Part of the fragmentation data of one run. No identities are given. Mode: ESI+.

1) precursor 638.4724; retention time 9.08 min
117.090:13 141.112:9 173.152:14 231.196:6 235.059:7 269.722:7 626.971:10 627.477:17 627.975:7 629.448:12 635.486:80 635.990:99 636.490:37 638.467:100

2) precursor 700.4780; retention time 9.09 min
137.057:7 163.076:9 200.140:7 201.126:11 228.137:13 229.140:11 274.149:9 309.276:16 359.276:7 394.218:9 395.223:7 416.198:9 635.500:9 700.474:100

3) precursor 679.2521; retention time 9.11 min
175.124:6 273.196:5 283.262:8 320.144:5 327.078:6 337.103:46 338.104:12 365.135:100 366.139:38 367.140:7 383.139:6 663.453:10 664.458:9 676.500:6

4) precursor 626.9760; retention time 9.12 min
173.152:52 214.155:24 231.199:30 243.176:20 261.202:18 269.716:29 298.740:31 341.267:28 613.460:17 623.438:100 624.440:51 625.128:17 625.454:38 626.974:76

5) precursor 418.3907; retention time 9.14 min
111.039:7 113.068:6 125.059:6 133.083:6 136.111:6 149.022:10 171.138:8 273.175:9 279.721:8 283.263:100 284.261:15 337.104:7 401.213:33 402.214:20

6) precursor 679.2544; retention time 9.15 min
173.158:4 283.262:19 337.102:59 338.106:15 365.135:100 366.137:30 367.144:4 384.143:3 663.438:4 675.502:3 676.610:4 677.432:7 677.473:4 677.529:4

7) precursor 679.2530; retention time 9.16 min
203.098:3 251.141:4 283.264:7 337.102:57 338.108:16 362.240:4 365.134:100 366.136:32 367.143:4 439.203:7 465.331:4 663.454:4 676.610:5 677.499:5

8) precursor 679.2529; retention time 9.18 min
173.148:3 279.135:3 283.263:9 291.229:3 337.104:53 338.105:9 365.134:100 365.848:3 366.137:24 367.143:5 663.447:4 675.495:3 676.602:4 677.509:4

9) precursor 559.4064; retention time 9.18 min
107.969:8 117.084:10 141.106:8 146.976:8 150.099:9 182.204:8 185.115:10 185.137:9 190.170:8 265.080:21 365.141:11 405.237:10 521.418:9 559.409:100

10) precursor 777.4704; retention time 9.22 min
105.031:10 175.013:9 177.089:18 193.021:11 375.118:7 377.196:21 399.181:19 400.183:12 417.188:37 418.195:11 497.156:9 638.316:7 774.530:6 777.465:100

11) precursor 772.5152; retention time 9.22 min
105.032:25 175.011:10 177.089:42 183.097:10 337.106:13 377.195:100 378.199:25 379.194:10 399.178:15 417.183:16 755.483:66 756.489:30 769.558:10 770.620:10

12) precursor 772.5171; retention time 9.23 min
105.033:23 123.043:9 129.051:8 153.028:11 177.091:30 178.093:10 377.195:100 378.196:23 399.173:8 417.189:9 561.391:8 615.326:9 755.483:47 756.485:26

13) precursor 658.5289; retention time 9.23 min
109.106:16 197.086:12 256.194:14 283.271:20 309.278:15 341.270:25 365.135:23 401.229:11 413.363:14 467.293:11 613.471:12 656.502:19 656.568:13 658.523:100

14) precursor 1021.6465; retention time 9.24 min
113.058:6 317.217:5 327.260:6 495.296:9 635.445:6 695.395:9 749.437:5 817.714:5 895.494:8 983.662:5 1017.494:10 1017.682:6 1019.738:7 1021.644:100

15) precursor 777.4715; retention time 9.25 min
105.031:2 123.044:3 175.011:4 177.089:6 377.195:6 378.197:7 399.180:8 400.182:2 417.187:11 418.191:3 497.146:3 635.452:2 756.477:5 777.466:100

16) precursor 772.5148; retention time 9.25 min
105.032:47 111.042:10 177.089:42 178.092:14 377.195:100 378.198:27 379.201:14 417.189:19 497.152:9 615.318:10 755.482:81 756.492:24 757.486:14 770.591:14

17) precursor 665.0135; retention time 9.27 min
115.111:16 173.152:20 175.128:9 233.174:11 337.109:8 365.136:13 389.243:8 655.993:19 656.492:19 656.999:8 658.472:13 662.489:10 663.468:11 665.009:100

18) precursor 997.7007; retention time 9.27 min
95.082:9 97.064:8 139.108:8 201.114:8 215.140:8 298.779:9 335.216:36 573.335:12 685.470:46 686.464:21 993.747:9 994.737:15 995.717:9 997.691:100

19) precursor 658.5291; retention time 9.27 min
173.150:18 209.112:10 283.260:12 307.264:15 309.169:12 309.279:15 341.270:11 365.131:12 411.363:29 412.356:11 413.365:12 613.475:14 655.501:11 658.524:100

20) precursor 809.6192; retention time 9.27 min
115.110:10 117.089:24 173.150:17 174.153:12 231.193:10 251.185:9 283.261:34 284.265:9 309.272:14 365.134:17 801.085:16 807.520:11 807.638:9 809.613:100

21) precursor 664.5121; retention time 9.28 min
117.090:7 173.152:11 174.155:2 231.193:2 233.175:3 269.713:2 270.227:3 327.759:4 357.276:4 365.135:5 655.996:10 656.503:6 656.993:4 664.509:100

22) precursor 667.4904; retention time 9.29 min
115.108:12 159.136:5 173.153:14 231.193:10 270.214:10 289.244:5 371.239:5 655.994:18 656.498:9 656.998:7 664.509:100 665.011:68 665.513:34 667.486:75

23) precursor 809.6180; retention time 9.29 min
115.109:13 117.091:7 157.121:5 173.152:14 175.133:5 233.175:6 283.260:32 284.266:9 365.138:11 429.279:7 705.527:5 801.077:5 805.577:5 809.614:100

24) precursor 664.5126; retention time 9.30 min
115.111:9 117.089:6 173.153:9 174.153:2 175.127:2 231.195:3 233.173:2 327.759:2 365.131:2 655.996:12 656.499:10 656.997:3 658.472:2 664.510:100

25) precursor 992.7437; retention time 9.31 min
91.054:7 93.067:9 107.084:8 121.103:12 157.101:6 267.170:6 277.214:21 278.215:17 335.216:14 351.255:7 629.467:6 685.461:21 686.450:9 992.736:100

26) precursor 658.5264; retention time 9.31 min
117.091:14 173.152:45 231.197:17 232.193:15 243.176:14 272.193:22 283.262:16 289.236:14 341.267:29 401.226:48 480.306:12 656.004:21 656.509:19 658.522:100

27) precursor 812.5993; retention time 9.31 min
115.112:10 117.090:12 173.151:31 233.175:12 283.261:19 284.258:8 341.264:12 365.134:20 366.136:8 809.610:100 809.696:15 810.115:79 810.617:45 812.596:78

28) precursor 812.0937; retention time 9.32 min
115.111:10 117.091:11 173.152:14 174.154:9 175.133:7 283.261:16 284.267:7 341.267:11 365.136:16 371.239:7 499.336:8 809.613:100 810.113:86 812.092:69

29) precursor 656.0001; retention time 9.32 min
112.087:15 115.110:31 167.070:15 173.154:40 175.133:28 232.199:26 233.177:25 243.174:17 309.275:24 337.102:21 338.106:15 401.228:15 402.234:19 655.998:100

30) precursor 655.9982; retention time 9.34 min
115.110:27 173.151:65 174.158:22 231.192:32 233.172:22 269.716:45 270.221:29 298.741:35 337.103:35 338.106:33 365.136:29 380.249:22 653.519:22 655.992:100

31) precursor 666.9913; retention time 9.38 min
115.111:7 117.090:3 173.152:8 174.156:3 231.194:3 233.171:3 365.136:3 656.001:4 656.498:7 656.999:3 657.992:3 664.510:66 665.011:58 666.987:100

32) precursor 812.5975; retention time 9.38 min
115.111:10 117.090:10 173.153:25 231.195:7 283.262:18 284.265:7 327.249:7 808.683:9 809.613:60 809.688:9 810.116:100 810.618:65 810.701:8 812.594:85

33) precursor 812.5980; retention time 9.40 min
115.112:14 173.152:9 175.135:5 231.194:7 233.173:6 283.262:11 341.265:7 365.133:17 808.676:6 809.614:100 809.687:6 810.117:80 810.617:57 812.593:98

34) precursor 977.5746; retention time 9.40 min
177.090:21 255.156:11 345.123:13 527.227:13 528.223:11 578.301:11 599.280:38 601.283:11 617.290:32 835.549:11 837.411:15 838.421:12 956.596:17 977.575:100

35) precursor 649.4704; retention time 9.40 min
116.114:6 141.118:6 145.102:7 175.129:8 183.095:6 255.229:12 283.261:6 297.273:6 301.217:5 323.287:7 337.103:100 338.109:21 413.372:7 649.469:63

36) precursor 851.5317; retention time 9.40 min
93.071:7 283.264:11 284.266:12 293.129:7 299.873:7 337.099:13 338.122:7 388.894:8 443.335:7 482.828:7 583.950:7 637.391:7 849.574:27 851.531:100

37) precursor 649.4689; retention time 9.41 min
173.156:7 188.105:5 235.155:5 243.180:6 309.275:10 337.103:80 338.110:21 339.101:5 341.267:6 365.137:6 417.347:5 481.287:5 646.503:6 649.463:100

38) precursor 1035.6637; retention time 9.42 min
161.141:3 563.347:5 695.386:5 709.411:8 710.409:4 763.462:5 764.462:4 765.469:4 909.521:10 910.523:4 1030.701:3 1031.706:4 1033.728:4 1035.659:100

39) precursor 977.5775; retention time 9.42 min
105.029:9 177.093:10 351.141:11 477.243:8 527.226:24 578.297:8 579.310:10 599.279:44 600.286:17 601.291:8 617.293:32 837.420:19 957.584:9 977.574:100

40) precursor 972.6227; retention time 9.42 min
105.032:32 177.087:56 261.114:27 377.199:31 527.227:58 577.303:84 578.302:37 599.280:56 600.277:30 617.290:84 618.292:34 837.382:30 955.589:100 956.595:46

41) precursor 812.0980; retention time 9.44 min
115.110:13 117.091:14 173.152:30 175.130:7 231.195:15 283.261:20 323.112:6 365.138:7 380.173:7 808.683:14 809.099:6 809.614:100 810.116:88 812.092:98

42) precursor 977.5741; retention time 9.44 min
105.034:10 177.091:15 183.100:12 255.159:8 345.126:9 527.224:20 528.230:18 599.278:58 600.284:20 617.293:39 697.257:19 837.410:10 838.423:13 977.570:100

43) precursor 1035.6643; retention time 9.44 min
147.063:4 372.191:4 496.306:5 549.331:5 651.498:4 685.461:4 691.132:4 763.455:8 909.512:10 1031.693:11 1032.726:5 1033.665:4 1033.759:5 1035.657:100

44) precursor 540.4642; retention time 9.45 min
99.044:14 133.100:10 175.112:14 193.123:41 194.121:11 211.133:100 212.137:31 214.153:9 221.151:11 292.191:10 356.204:9 494.421:11 520.491:10 538.431:13

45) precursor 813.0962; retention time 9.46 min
115.110:15 117.090:39 173.153:19 175.131:11 233.173:11 283.263:22 365.135:16 371.239:12 809.614:87 809.693:12 810.117:100 810.618:88 811.119:48 813.094:88

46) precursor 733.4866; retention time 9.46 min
187.084:11 236.099:12 255.231:33 323.282:10 336.908:10 337.103:19 353.160:17 354.847:10 365.134:11 410.224:12 561.338:13 730.516:20 731.521:30 733.486:100

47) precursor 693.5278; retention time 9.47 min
115.112:6 173.153:8 231.192:4 255.234:4 365.130:5 381.109:7 685.022:5 685.514:4 690.460:4 690.516:4 691.007:4 691.506:5 691.593:5 693.522:100

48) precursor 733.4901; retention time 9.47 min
133.108:12 189.094:19 193.079:14 215.067:12 233.079:12 257.107:14 309.274:16 337.105:14 353.155:15 439.359:13 541.366:15 730.525:22 731.531:17 733.485:100

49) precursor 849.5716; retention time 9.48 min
133.099:4 283.259:7 331.225:4 339.251:4 509.311:8 670.414:4 670.960:4 724.427:6 793.574:5 815.567:5 843.591:4 845.603:4 847.554:8 849.570:100

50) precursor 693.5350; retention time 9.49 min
115.110:4 116.112:3 117.089:4 173.153:7 233.174:3 255.229:5 309.276:4 328.264:3 685.016:5 685.520:6 686.018:6 687.996:3 691.503:5 693.529:100

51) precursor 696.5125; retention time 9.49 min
115.110:21 117.087:5 173.153:7 243.176:5 283.260:6 298.738:6 311.216:5 685.019:8 685.519:8 686.013:6 693.530:100 694.031:84 694.533:30 696.511:85

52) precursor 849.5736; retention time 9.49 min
101.063:5 151.038:4 283.265:6 284.267:4 307.271:4 308.954:4 337.101:4 509.309:6 577.368:7 578.382:5 723.427:5 724.435:8 846.613:5 849.569:100

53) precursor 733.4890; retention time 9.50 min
109.066:8 187.075:8 191.073:9 233.074:22 235.100:10 237.108:12 261.072:17 309.274:11 331.192:8 354.167:10 365.143:12 730.528:17 731.533:24 733.487:100

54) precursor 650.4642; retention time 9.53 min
105.033:17 123.042:8 177.089:78 178.094:24 311.293:92 312.294:21 337.104:100 338.107:18 377.194:23 378.201:6 511.400:20 633.430:7 634.444:6 650.467:27

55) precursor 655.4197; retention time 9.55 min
161.056:7 173.151:5 177.089:5 205.104:5 309.275:23 312.293:7 313.166:6 318.228:5 337.107:16 338.105:17 339.114:10 363.247:5 365.135:5 655.418:100

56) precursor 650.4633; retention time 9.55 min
105.031:13 177.090:44 178.093:8 255.228:12 309.276:13 311.294:40 312.295:19 321.242:10 337.103:100 338.107:44 511.394:9 647.457:9 648.446:14 650.463:11

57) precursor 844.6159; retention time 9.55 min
129.053:13 209.103:10 341.268:23 352.290:10 555.390:20 556.389:26 577.378:10 683.430:13 684.436:13 701.453:14 723.418:19 827.585:33 828.575:17 844.614:100

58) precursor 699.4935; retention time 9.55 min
115.110:4 117.089:3 173.151:7 255.155:3 309.275:6 365.148:3 371.241:3 687.999:3 688.500:3 696.008:77 696.510:100 697.014:46 697.515:15 699.486:29

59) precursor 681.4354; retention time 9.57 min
173.153:4 177.092:4 233.170:4 269.716:3 309.272:4 337.102:48 338.108:10 365.134:100 366.138:30 367.139:7 678.500:4 681.429:38

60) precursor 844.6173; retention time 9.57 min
101.058:13 111.042:37 117.090:15 129.054:38 215.125:16 341.267:80 509.308:14 555.383:28 556.389:17 723.431:22 827.583:33 828.588:20 841.603:25 844.610:100

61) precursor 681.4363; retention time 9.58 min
173.154:5 177.090:7 178.094:4 231.194:4 337.103:58 338.106:15 365.134:100 366.137:36 367.140:8 679.543:4 681.433:80

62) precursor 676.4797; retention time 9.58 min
105.034:20 177.091:55 281.249:10 283.265:9 337.103:69 337.309:44 338.109:9 338.311:13 365.134:100 366.136:20 377.198:13 465.354:10 537.415:6 673.500:6

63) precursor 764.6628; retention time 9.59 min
123.939:10 141.111:14 173.114:10 192.113:10 233.170:10 250.187:12 283.261:100 284.264:30 311.233:10 566.436:15 655.177:10 762.519:12 762.643:34 764.659:82

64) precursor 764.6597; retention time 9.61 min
141.111:9 201.128:8 249.148:9 269.718:8 283.261:100 284.268:18 307.269:8 337.244:10 421.232:12 469.339:9 485.284:10 699.020:9 762.660:10 764.659:89

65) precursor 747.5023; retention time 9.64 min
101.097:6 132.090:6 188.084:6 205.081:21 233.078:8 251.093:23 269.101:13 270.102:11 309.275:12 437.378:7 744.542:18 744.634:10 745.535:15 747.500:100

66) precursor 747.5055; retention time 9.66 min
107.968:10 160.083:9 187.075:13 205.086:16 206.092:9 223.095:11 251.090:15 252.092:9 309.278:15 311.295:9 744.536:23 745.540:14 745.631:11 747.499:100

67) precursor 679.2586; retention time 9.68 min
283.263:4 337.104:52 338.106:17 365.135:100 366.139:28 367.144:5 676.599:3

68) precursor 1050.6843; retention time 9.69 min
130.053:9 161.099:10 291.196:8 364.252:8 395.335:8 495.297:11 563.343:8 639.336:8 709.412:8 724.412:10 795.492:9 923.550:14 924.554:14 1050.678:100

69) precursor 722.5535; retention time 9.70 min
115.110:22 117.089:11 173.153:23 177.089:10 283.262:74 294.133:13 337.095:17 365.136:17 381.109:24 714.539:13 719.986:13 720.554:18 720.629:42 722.552:100

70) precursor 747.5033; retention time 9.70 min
159.079:13 177.089:12 187.073:20 205.085:23 215.068:11 227.197:14 251.090:10 309.276:18 403.214:11 554.375:12 572.388:10 744.536:50 745.547:15 747.499:100

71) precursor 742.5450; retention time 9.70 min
117.093:11 187.072:23 205.085:25 233.076:16 251.094:13 269.101:100 270.104:38 308.150:19 381.227:25 382.225:16 493.350:19 550.396:11 553.363:14 665.501:12

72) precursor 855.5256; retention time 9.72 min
177.091:6 178.092:6 184.886:5 311.292:10 312.299:4 365.136:5 377.194:5 378.197:4 449.097:4 545.235:7 851.564:13 852.585:5 853.702:5 855.526:100

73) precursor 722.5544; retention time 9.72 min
115.111:13 117.089:12 173.155:11 177.090:9 233.173:9 283.262:47 284.269:11 301.220:7 365.137:7 381.109:10 714.035:13 714.535:10 720.631:27 722.551:100

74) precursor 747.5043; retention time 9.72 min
173.152:10 177.088:20 187.076:11 206.089:24 233.077:16 251.090:16 269.101:16 309.280:27 382.216:11 403.206:22 445.284:9 744.536:27 745.545:14 747.499:100

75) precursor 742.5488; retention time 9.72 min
177.090:18 187.073:18 205.087:26 216.137:19 233.078:25 251.092:40 269.101:100 290.226:14 308.146:23 309.279:16 381.228:56 441.240:23 493.349:18 553.364:37

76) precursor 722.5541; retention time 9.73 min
115.109:6 117.089:5 173.153:9 231.191:4 269.716:3 283.263:14 337.098:4 365.135:3 381.110:6 382.105:3 714.534:7 715.047:4 720.630:17 722.552:100

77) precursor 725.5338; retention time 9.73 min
115.110:16 117.089:7 173.154:11 233.174:7 337.103:9 365.135:10 714.045:7 714.535:7 722.322:14 722.552:83 723.056:89 723.325:7 723.549:28 725.531:100

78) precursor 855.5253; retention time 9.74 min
173.156:10 177.086:17 237.065:11 261.713:11 283.265:38 377.191:10 392.832:9 546.233:12 578.314:11 851.568:15 852.569:13 852.724:12 853.711:11 855.522:100

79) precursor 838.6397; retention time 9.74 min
115.110:27 173.153:13 175.131:13 231.193:15 233.176:12 291.077:14 309.276:29 487.320:11 541.116:27 830.637:12 834.524:12 835.561:11 835.701:19 838.635:100

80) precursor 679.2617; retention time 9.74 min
337.103:49 338.108:12 365.134:100 366.138:21

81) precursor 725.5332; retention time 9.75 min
115.109:10 173.153:16 175.131:7 365.138:8 381.109:7 714.043:9 714.539:8 721.316:10 722.318:14 722.551:95 723.054:100 723.323:11 723.556:58 725.531:80

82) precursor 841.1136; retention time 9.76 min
115.111:8 117.092:8 173.155:11 233.173:12 291.081:9 299.240:7 337.105:8 346.166:7 364.173:9 541.114:16 838.637:79 839.139:100 839.480:7 841.115:60

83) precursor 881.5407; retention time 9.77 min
102.099:4 123.045:7 125.092:4 177.088:12 178.094:6 337.311:12 377.185:5 545.237:6 599.278:5 759.486:5 759.523:7 877.599:5 878.581:8 881.538:100

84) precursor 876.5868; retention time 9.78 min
105.032:37 111.043:20 177.090:67 178.095:19 265.251:22 309.276:25 337.311:100 338.310:18 377.194:45 537.414:40 538.426:33 577.301:24 737.519:18 876.584:91

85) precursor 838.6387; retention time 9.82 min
115.110:29 117.090:22 173.153:28 233.167:13 284.268:15 300.162:12 309.275:37 310.279:28 346.164:40 367.261:12 429.280:14 541.118:30 834.690:14 838.632:100

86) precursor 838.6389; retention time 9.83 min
115.112:24 117.090:19 231.196:12 233.171:15 283.267:22 284.271:13 309.277:11 346.164:30 347.166:11 381.112:20 831.594:11 834.706:19 836.582:12 838.636:100

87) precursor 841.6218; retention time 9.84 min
115.112:13 173.153:12 175.130:14 231.193:9 272.195:8 273.197:8 283.260:8 289.239:10 347.161:11 783.560:8 838.631:58 839.135:100 839.634:56 841.612:76

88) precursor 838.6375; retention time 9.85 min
115.114:30 117.091:21 173.152:25 231.194:13 254.888:12 283.262:14 289.232:14 309.271:20 310.279:17 346.163:25 364.175:11 365.133:13 365.175:11 838.631:100

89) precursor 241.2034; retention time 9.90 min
114.956:8 116.981:9 126.954:8 155.990:9 160.988:8 186.897:9 200.927:8 202.974:9 206.907:8 210.991:11 217.125:9 221.113:8 239.130:9 241.203:100

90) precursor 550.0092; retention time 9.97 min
113.963:10 115.959:26 117.959:9 337.105:11 338.108:9 462.967:9 508.978:17 525.993:11 526.992:100 527.495:14 528.001:16 538.498:75 539.004:30 539.499:18

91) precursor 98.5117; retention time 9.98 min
90.006:100

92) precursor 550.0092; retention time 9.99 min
113.964:10 115.959:32 133.968:12 508.977:13 517.991:11 525.991:10 526.992:81 527.495:21 527.997:18 538.499:100 539.003:22 539.502:14 540.501:11 550.009:9

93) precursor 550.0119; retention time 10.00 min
113.965:11 115.958:37 133.968:16 337.096:9 470.997:13 508.984:15 525.999:13 526.992:100 527.492:20 527.995:12 529.493:12 538.500:71 538.999:11 539.491:16

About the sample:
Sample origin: Homo sapiens
MS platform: maXis
Study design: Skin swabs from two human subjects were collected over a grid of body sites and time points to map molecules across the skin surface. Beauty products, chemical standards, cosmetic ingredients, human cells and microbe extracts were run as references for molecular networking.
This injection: material: skin swab
Study: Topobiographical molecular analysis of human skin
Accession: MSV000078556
